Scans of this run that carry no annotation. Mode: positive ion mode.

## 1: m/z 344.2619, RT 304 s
m/z	Rel. Int. [%]
99.078	7
104.070	31
105.033	51
122.080	9
139.108	6
158.072	6
163.075	100
164.080	9
211.081	6
227.066	6
240.227	9
281.248	6
295.156	6
326.267	11

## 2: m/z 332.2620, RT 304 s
m/z	Rel. Int. [%]
104.069	8
105.033	32
140.097	4
149.058	100
150.064	10
190.124	4
267.174	4
277.215	7
295.194	5
303.106	4
314.271	5

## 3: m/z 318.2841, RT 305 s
m/z	Rel. Int. [%]
105.031	23
149.058	35
150.063	33
163.073	11
177.091	100
229.116	11
241.142	18
268.190	12
275.025	14
282.277	78
283.282	17
300.288	85
301.290	23
316.329	18

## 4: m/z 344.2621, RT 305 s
m/z	Rel. Int. [%]
104.070	15
105.032	38
106.036	8
148.062	5
158.072	5
163.074	100
164.078	17
185.083	5
209.107	5
240.235	7
276.133	5
308.259	5
311.221	7
326.264	6

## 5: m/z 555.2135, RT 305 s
m/z	Rel. Int. [%]
117.067	100
131.085	52
143.104	52
228.265	57
261.111	55
293.209	80
295.230	61
318.291	55
357.227	57
401.174	57
475.245	55
534.365	57
553.255	59
553.305	66

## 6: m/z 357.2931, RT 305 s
m/z	Rel. Int. [%]
105.032	56
139.073	7
141.125	7
152.017	7
155.032	8
163.074	100
175.104	6
184.138	9
191.109	6
228.049	7
291.044	10
293.042	8
327.140	7
355.276	13

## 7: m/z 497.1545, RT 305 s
m/z	Rel. Int. [%]
105.032	75
112.121	39
130.079	39
170.070	37
171.137	37
183.100	39
227.166	41
233.079	39
245.138	39
261.107	68
277.208	37
337.094	100
366.177	46
439.354	39

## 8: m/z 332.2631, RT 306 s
m/z	Rel. Int. [%]
104.069	71
105.032	21
105.072	7
109.097	5
122.080	23
149.058	100
150.061	14
236.087	4
314.266	15
315.262	4

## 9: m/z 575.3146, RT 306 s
m/z	Rel. Int. [%]
125.096	20
227.126	100
228.127	21
245.136	19
261.111	26
337.102	45
365.136	42
369.227	52
387.233	84
388.238	23
416.235	17
539.321	49
557.331	46
558.340	20

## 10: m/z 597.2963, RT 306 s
m/z	Rel. Int. [%]
91.051	30
97.097	28
105.029	25
125.095	30
163.076	29
193.118	25
219.102	27
365.143	28
387.185	30
397.210	27
399.658	26
405.178	28
583.303	30
595.342	100

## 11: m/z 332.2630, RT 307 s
m/z	Rel. Int. [%]
104.070	30
105.033	7
105.073	5
122.080	11
149.059	100
150.062	9
314.268	6
330.313	4

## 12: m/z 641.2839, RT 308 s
m/z	Rel. Int. [%]
99.044	65
111.044	80
137.092	77
149.059	77
169.019	65
202.114	100
273.167	88
318.297	67
329.141	67
337.112	85
436.828	72
603.330	65
639.300	67
639.340	95

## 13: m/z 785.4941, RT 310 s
m/z	Rel. Int. [%]
211.205	6
268.261	97
269.267	22
371.325	100
372.327	31
401.218	5

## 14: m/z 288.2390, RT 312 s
m/z	Rel. Int. [%]
106.085	100
107.086	14
109.097	10
118.099	9
139.073	9
183.176	10
193.118	9
227.199	84
228.202	11
240.262	17
252.267	9
255.176	10
270.241	12
270.275	29

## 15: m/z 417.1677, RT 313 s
m/z	Rel. Int. [%]
101.057	8
107.085	5
111.041	8
119.084	7
149.022	5
177.088	4
201.111	5
273.165	4
401.214	100
402.218	33
403.221	10

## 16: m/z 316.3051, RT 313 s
m/z	Rel. Int. [%]
105.033	48
106.035	5
123.114	5
137.122	6
149.058	100
150.062	9
177.089	36
178.097	7
210.111	5
217.137	5
265.177	5
269.265	9
275.105	7
281.042	5

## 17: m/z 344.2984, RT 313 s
m/z	Rel. Int. [%]
105.033	18
105.068	5
136.075	5
163.074	56
164.074	15
225.220	6
277.268	5
278.282	27
291.272	5
296.296	7
308.292	100
309.295	20
310.299	5
326.303	28

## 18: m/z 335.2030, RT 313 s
m/z	Rel. Int. [%]
105.004	23
105.032	24
106.037	24
135.116	29
141.024	25
149.057	100
150.061	35
159.029	24
203.099	25
211.127	24
226.078	29
233.150	26
278.222	25
296.295	26

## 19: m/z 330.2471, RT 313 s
m/z	Rel. Int. [%]
105.031	28
109.099	19
127.081	9
139.111	17
149.058	100
150.060	27
208.171	9
257.065	11
259.203	20
265.214	9
268.264	16
269.262	9
277.213	24
295.222	19

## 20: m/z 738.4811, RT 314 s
m/z	Rel. Int. [%]
278.282	4
308.292	21
309.297	5
326.304	11
344.314	100
345.318	24

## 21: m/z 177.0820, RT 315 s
m/z	Rel. Int. [%]
105.032	100
106.035	15
123.042	26

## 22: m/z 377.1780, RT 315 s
m/z	Rel. Int. [%]
105.032	52
111.044	18
123.043	7
123.115	7
129.053	6
153.120	7
165.087	14
177.090	100
178.093	9
183.099	10
198.101	6
201.109	9
231.119	6
255.156	8

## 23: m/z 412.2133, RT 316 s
m/z	Rel. Int. [%]
105.033	14
177.090	100
178.093	12
201.111	8
273.169	10
377.194	6

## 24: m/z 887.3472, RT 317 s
m/z	Rel. Int. [%]
109.091	35
131.081	59
154.889	35
301.150	41
316.316	32
330.139	32
393.096	37
454.231	34
549.280	45
831.008	38
865.404	35
866.408	35
883.432	100
884.443	70

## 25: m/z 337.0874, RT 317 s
m/z	Rel. Int. [%]
105.030	10
128.062	8
177.093	12
243.098	9
245.067	8
251.142	11
271.082	8
275.127	9
280.156	10
319.170	9
325.108	8
330.167	10
335.176	10
335.215	100

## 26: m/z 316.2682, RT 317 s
m/z	Rel. Int. [%]
105.032	35
106.036	10
106.083	28
122.060	6
142.154	6
149.058	100
150.063	21
166.049	6
177.090	48
178.093	13
255.229	51
256.232	12
287.137	8
298.314	7

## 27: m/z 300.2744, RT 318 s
m/z	Rel. Int. [%]
177.089	7
252.267	12
264.266	9
282.277	100
283.281	25
284.286	4

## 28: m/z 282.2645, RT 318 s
m/z	Rel. Int. [%]
105.034	34
117.054	19
167.103	19
173.101	23
180.110	20
182.152	19
191.175	23
195.179	25
223.164	19
249.086	21
252.265	100
253.270	31
263.148	19
264.265	42

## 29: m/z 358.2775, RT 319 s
m/z	Rel. Int. [%]
104.069	65
105.032	21
121.100	5
122.080	7
123.083	5
163.073	100
164.076	11
171.103	4
293.045	7
340.281	16

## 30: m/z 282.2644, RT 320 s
m/z	Rel. Int. [%]
95.083	63
107.047	58
145.102	56
149.054	70
160.990	53
165.131	74
179.141	56
217.187	56
238.252	100
252.266	86
253.266	79
264.260	74
265.248	58
269.102	58

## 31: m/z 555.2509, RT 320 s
m/z	Rel. Int. [%]
125.092	54
133.081	52
137.022	50
139.050	64
192.111	52
203.008	52
247.147	62
261.109	58
275.168	54
286.117	50
291.085	58
303.113	54
337.103	100
553.329	62

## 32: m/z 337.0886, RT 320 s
m/z	Rel. Int. [%]
107.084	7
111.119	9
133.066	17
140.149	7
172.114	8
211.066	7
215.112	10
223.072	8
223.102	9
228.975	8
247.166	8
262.104	8
305.096	9
335.216	100

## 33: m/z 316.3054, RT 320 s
m/z	Rel. Int. [%]
105.033	47
106.086	4
125.096	5
149.059	100
150.061	15
163.073	7
163.159	5
177.089	29
178.091	10
245.148	6
245.225	7
253.169	6
300.212	5
301.221	10

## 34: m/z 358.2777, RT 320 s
m/z	Rel. Int. [%]
104.069	66
105.032	16
116.051	4
122.079	12
163.074	100
164.077	7
340.283	10

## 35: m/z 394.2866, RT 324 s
m/z	Rel. Int. [%]
93.043	19
105.032	31
110.070	100
111.073	25
156.074	64
158.976	11
177.090	14
178.091	17
273.168	13
332.291	16
337.102	22
348.296	25
349.307	17
376.295	14

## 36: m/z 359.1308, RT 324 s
m/z	Rel. Int. [%]
105.032	36
106.040	5
149.059	100
150.061	8
155.104	4
163.074	80
164.076	10

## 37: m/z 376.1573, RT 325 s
m/z	Rel. Int. [%]
105.032	24
149.058	100
150.060	10
337.106	14
338.111	4
373.321	4

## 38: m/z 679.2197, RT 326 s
m/z	Rel. Int. [%]
133.106	4
163.078	5
321.693	5
337.102	59
338.105	12
344.154	5
365.133	100
366.136	19
367.141	5
677.329	4

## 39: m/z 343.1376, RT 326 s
m/z	Rel. Int. [%]
93.069	5
105.032	36
106.035	5
106.048	12
111.957	5
127.112	5
163.073	100
164.076	19
201.109	5
211.066	5
283.168	5
302.162	6
303.338	6
340.260	6

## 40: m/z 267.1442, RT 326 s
m/z	Rel. Int. [%]
95.083	11
105.034	53
111.077	9
121.932	8
149.058	100
150.061	36
151.110	9
155.065	9
161.129	8
198.129	10
215.054	8
265.143	10
265.176	12
265.205	12

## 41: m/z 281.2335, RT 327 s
m/z	Rel. Int. [%]
95.085	14
105.032	31
109.103	8
121.103	7
135.111	7
149.022	10
149.058	100
183.028	8
193.155	11
195.012	8
203.181	7
221.187	11
239.161	9
264.265	9

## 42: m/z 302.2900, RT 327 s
m/z	Rel. Int. [%]
97.102	4
107.070	5
123.112	5
240.270	5
247.091	4
254.283	11
266.283	12
267.199	4
267.278	6
279.138	4
284.293	100
284.337	8
285.297	32
286.299	5

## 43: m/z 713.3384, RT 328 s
m/z	Rel. Int. [%]
111.042	46
201.112	47
202.116	37
273.167	38
274.171	37
402.222	49
441.207	100
442.214	30
495.257	52
602.322	38
603.335	32
674.391	32
675.381	48
710.431	45

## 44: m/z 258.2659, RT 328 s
m/z	Rel. Int. [%]
96.134	38
121.919	34
135.046	35
135.115	32
149.129	35
163.070	100
164.077	62
173.152	32
193.065	34
198.947	32
203.178	54
214.055	35
236.136	34
240.270	55

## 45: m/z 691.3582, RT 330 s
m/z	Rel. Int. [%]
101.059	13
111.042	41
129.053	32
201.109	43
273.168	100
274.172	23
401.215	72
402.218	18
473.272	63
474.276	14
601.318	67
602.323	19
673.379	90
674.380	31

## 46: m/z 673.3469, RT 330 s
m/z	Rel. Int. [%]
101.060	46
105.033	51
111.042	74
112.045	21
129.052	24
149.059	45
163.074	33
201.109	51
255.158	21
273.167	100
315.122	20
344.153	20
358.322	30
601.310	20

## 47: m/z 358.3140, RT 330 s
m/z	Rel. Int. [%]
105.033	28
116.051	5
163.074	100
164.078	13
322.308	18

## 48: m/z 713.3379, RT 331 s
m/z	Rel. Int. [%]
101.058	28
111.042	51
129.055	33
201.110	46
273.167	90
402.218	38
441.208	100
442.211	30
474.268	28
495.255	49
603.333	33
641.313	34
674.381	38
675.385	41

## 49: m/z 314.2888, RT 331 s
m/z	Rel. Int. [%]
105.032	28
123.077	4
124.014	5
125.096	4
149.058	100
177.089	24
178.095	8
233.097	5
259.206	5
277.211	10
278.282	7
295.222	11
296.290	28
297.293	11

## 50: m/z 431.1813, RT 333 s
m/z	Rel. Int. [%]
108.043	36
118.095	37
136.920	53
177.084	36
194.089	37
323.118	39
341.128	100
343.129	46
343.186	39
359.134	68
360.293	37
364.143	54
382.167	37
429.061	37

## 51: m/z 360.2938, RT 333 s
m/z	Rel. Int. [%]
105.032	33
163.074	100
164.077	15
321.101	5

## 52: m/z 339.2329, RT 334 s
m/z	Rel. Int. [%]
163.073	9
337.103	100
337.230	4

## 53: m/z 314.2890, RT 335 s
m/z	Rel. Int. [%]
105.033	33
127.038	5
149.057	100
150.060	11
177.089	26
178.092	5
247.128	5
268.268	5
275.192	5
278.278	6
279.225	5
279.279	5
296.292	86
297.299	9

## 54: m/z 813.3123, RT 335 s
m/z	Rel. Int. [%]
163.109	100
168.098	57
209.131	66
213.110	66
251.180	89
316.313	59
332.001	66
388.254	64
492.257	59
493.594	70
532.275	55
533.331	57
573.282	80
629.177	59

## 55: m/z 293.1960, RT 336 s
m/z	Rel. Int. [%]
125.099	27
151.110	100
153.031	24
179.037	26
223.128	35
229.190	32
233.112	27
241.125	25
251.120	24
265.215	24
275.199	55
276.200	44
277.211	44
291.192	57

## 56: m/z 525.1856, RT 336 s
m/z	Rel. Int. [%]
111.080	56
145.099	66
156.081	63
189.127	63
207.142	63
222.125	61
225.054	61
234.093	59
261.105	100
365.295	63
373.134	66
451.980	59
491.368	76
507.321	98

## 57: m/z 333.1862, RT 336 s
m/z	Rel. Int. [%]
105.033	15
106.038	7
149.058	100
150.061	10
331.223	6

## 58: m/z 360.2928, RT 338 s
m/z	Rel. Int. [%]
104.069	40
105.032	26
122.080	10
163.074	100
164.077	8
342.299	10

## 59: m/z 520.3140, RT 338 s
m/z	Rel. Int. [%]
104.106	86
105.031	41
124.997	72
163.074	56
184.071	100
190.071	18
207.064	15
225.103	17
243.727	17
321.169	18
337.282	16
360.156	19
369.122	26
503.324	15

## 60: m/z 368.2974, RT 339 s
m/z	Rel. Int. [%]
88.076	8
91.054	14
102.075	7
106.084	21
181.053	7
272.137	7
282.289	7
295.228	12
307.261	49
308.263	9
309.178	7
351.173	8
366.136	100
366.256	12

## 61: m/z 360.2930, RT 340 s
m/z	Rel. Int. [%]
104.070	16
105.032	34
106.035	6
163.074	100
164.078	7
165.080	5

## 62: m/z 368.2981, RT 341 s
m/z	Rel. Int. [%]
97.971	9
106.048	8
125.005	9
136.074	10
219.134	8
251.192	9
275.183	10
277.212	12
289.037	8
297.171	8
307.260	19
319.195	11
365.132	10
366.136	100

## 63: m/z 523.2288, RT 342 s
m/z	Rel. Int. [%]
101.059	4
105.033	39
111.044	5
123.044	5
177.090	100
178.094	10
201.111	51
202.115	8
377.194	59
378.199	16
401.215	16
505.241	13
506.246	4

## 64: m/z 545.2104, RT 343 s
m/z	Rel. Int. [%]
105.032	9
106.036	6
177.090	12
178.093	5
201.110	6
272.220	100
273.223	16

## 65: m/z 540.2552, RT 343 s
m/z	Rel. Int. [%]
105.032	34
111.043	8
123.043	4
177.090	100
178.093	10
201.110	57
202.113	7
272.220	19
377.194	48
378.197	13
395.203	8
401.215	18
505.241	10
523.251	10

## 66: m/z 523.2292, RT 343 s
m/z	Rel. Int. [%]
101.058	5
105.032	20
106.035	4
111.043	12
123.042	6
177.090	100
178.092	9
201.111	58
202.114	4
377.195	63
378.198	10
395.205	4
401.214	13
505.243	8

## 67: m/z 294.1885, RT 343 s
m/z	Rel. Int. [%]
119.086	35
145.102	35
157.096	38
165.164	42
179.066	37
219.170	80
223.158	35
237.228	48
241.154	63
250.185	35
255.130	42
275.199	100
277.210	47
278.202	35

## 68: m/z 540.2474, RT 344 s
m/z	Rel. Int. [%]
105.034	17
177.090	34
178.087	12
201.109	31
265.141	11
272.222	100
277.182	11
293.206	14
295.231	11
326.687	12
377.194	32
378.200	15
395.201	14
401.211	14

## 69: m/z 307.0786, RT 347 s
m/z	Rel. Int. [%]
105.035	36
106.035	19
125.097	20
133.967	13
153.089	35
163.074	100
165.089	53
171.098	22
175.071	12
179.109	11
233.142	11
273.244	14
287.194	12
291.191	99

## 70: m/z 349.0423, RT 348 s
m/z	Rel. Int. [%]
91.929	31
105.031	51
145.099	36
151.092	47
173.097	36
210.114	36
235.080	36
237.109	33
239.143	47
245.225	39
271.217	46
307.092	100
308.095	49
335.033	34

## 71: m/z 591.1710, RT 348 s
m/z	Rel. Int. [%]
105.030	9
163.073	8
261.106	14
262.111	11
263.108	15
265.110	9
265.144	15
267.113	8
267.155	18
307.092	100
308.096	13
317.202	7
327.078	7
350.064	7

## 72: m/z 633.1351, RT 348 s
m/z	Rel. Int. [%]
105.033	9
163.073	10
307.093	100
308.096	20
328.077	5
349.059	64
350.061	13
367.070	5

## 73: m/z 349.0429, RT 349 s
m/z	Rel. Int. [%]
105.030	55
112.011	60
121.065	62
123.048	57
136.081	51
151.096	100
173.085	55
177.164	55
191.087	49
213.135	55
237.044	49
269.044	49
329.083	66
347.198	70

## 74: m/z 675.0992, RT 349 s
m/z	Rel. Int. [%]
163.073	5
327.077	5
328.078	15
329.082	8
337.105	8
349.059	100
350.060	29
365.137	13
367.073	7
368.075	6

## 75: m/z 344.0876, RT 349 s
m/z	Rel. Int. [%]
105.031	7
106.048	5
152.060	9
163.074	28
168.055	5
327.076	100
328.078	21

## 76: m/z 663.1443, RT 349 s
m/z	Rel. Int. [%]
337.103	100
338.105	18
339.116	6
365.133	11

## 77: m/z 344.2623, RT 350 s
m/z	Rel. Int. [%]
105.032	28
106.048	37
121.060	6
152.058	5
163.074	100
164.076	14
215.023	5
233.040	5
239.231	5
251.046	5
283.262	5
326.262	6
327.076	69
328.080	12

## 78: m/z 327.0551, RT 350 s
m/z	Rel. Int. [%]
117.037	33
123.117	37
152.063	100
154.071	42
158.933	39
168.057	57
169.062	56
223.218	37
226.073	47
285.281	97
293.214	54
307.229	35
310.302	72
325.199	50

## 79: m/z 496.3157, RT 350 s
m/z	Rel. Int. [%]
104.106	74
120.006	12
124.999	41
151.112	15
179.135	11
184.072	100
186.072	11
236.152	12
239.164	12
245.179	13
301.109	14
429.200	13
478.323	37
493.361	14

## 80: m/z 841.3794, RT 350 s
m/z	Rel. Int. [%]
111.043	70
141.090	44
201.111	78
202.111	43
293.213	82
311.309	48
441.199	54
457.376	43
490.310	43
495.264	100
526.727	48
641.304	87
695.357	54
758.008	44

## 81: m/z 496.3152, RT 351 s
m/z	Rel. Int. [%]
104.106	27
124.999	20
139.073	9
177.091	12
183.100	9
184.072	100
185.074	13
209.115	8
237.150	9
258.114	13
261.103	9
295.197	9
478.325	25
479.337	13

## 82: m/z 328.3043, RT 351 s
m/z	Rel. Int. [%]
95.086	7
153.125	4
239.066	5
278.106	4
280.300	8
285.282	8
292.298	6
303.291	4
310.309	100
311.310	17
312.318	5
313.199	4

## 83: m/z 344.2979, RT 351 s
m/z	Rel. Int. [%]
105.031	49
106.034	21
106.047	17
119.087	8
141.125	10
152.057	8
163.074	100
163.111	8
164.074	27
283.260	45
285.213	8
326.098	10
327.076	15
327.251	8

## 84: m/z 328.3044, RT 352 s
m/z	Rel. Int. [%]
149.056	9
280.295	7
285.279	8
286.282	4
292.298	5
310.308	100
311.313	27

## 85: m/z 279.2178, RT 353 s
m/z	Rel. Int. [%]
95.084	100
109.099	90
119.084	37
123.115	91
133.100	34
135.115	38
137.131	75
151.146	55
173.131	53
177.128	37
187.145	41
195.136	48
209.151	70
277.215	35

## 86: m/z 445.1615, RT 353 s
m/z	Rel. Int. [%]
127.074	100
130.159	52
134.998	59
176.080	57
179.095	59
189.116	55
208.102	52
231.098	68
314.146	59
315.165	52
387.123	52
442.272	57
443.217	75
443.325	70

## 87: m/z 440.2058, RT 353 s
m/z	Rel. Int. [%]
101.058	9
105.033	22
106.035	5
123.091	5
131.086	5
177.089	100
178.093	12
296.983	5
301.160	8
310.173	6
335.197	8
371.201	7
423.193	7
423.322	6

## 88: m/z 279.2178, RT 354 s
m/z	Rel. Int. [%]
95.084	56
109.100	96
123.116	54
135.115	51
137.133	100
149.131	53
151.147	53
159.117	45
173.130	55
191.139	51
195.135	68
209.151	43
223.168	38
261.220	93

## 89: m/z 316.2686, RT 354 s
m/z	Rel. Int. [%]
105.031	31
106.085	100
107.087	8
111.116	6
149.058	54
150.060	11
167.073	5
177.089	8
184.008	5
211.211	5
238.045	6
255.230	34
256.234	14
298.271	12

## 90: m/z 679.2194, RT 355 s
m/z	Rel. Int. [%]
335.190	5
337.102	100
338.104	15
365.133	80
366.138	17
677.342	6

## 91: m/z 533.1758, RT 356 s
m/z	Rel. Int. [%]
105.031	19
163.074	14
197.016	6
323.057	14
349.127	7
362.125	100
363.072	6
363.130	23
365.132	12
503.138	35
504.138	12
515.407	10
531.293	10
531.361	11

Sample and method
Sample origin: Homo sapiens
MS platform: maXis
Study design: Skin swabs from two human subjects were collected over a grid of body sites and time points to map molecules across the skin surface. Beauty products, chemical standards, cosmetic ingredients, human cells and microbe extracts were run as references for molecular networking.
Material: skin swab
Study: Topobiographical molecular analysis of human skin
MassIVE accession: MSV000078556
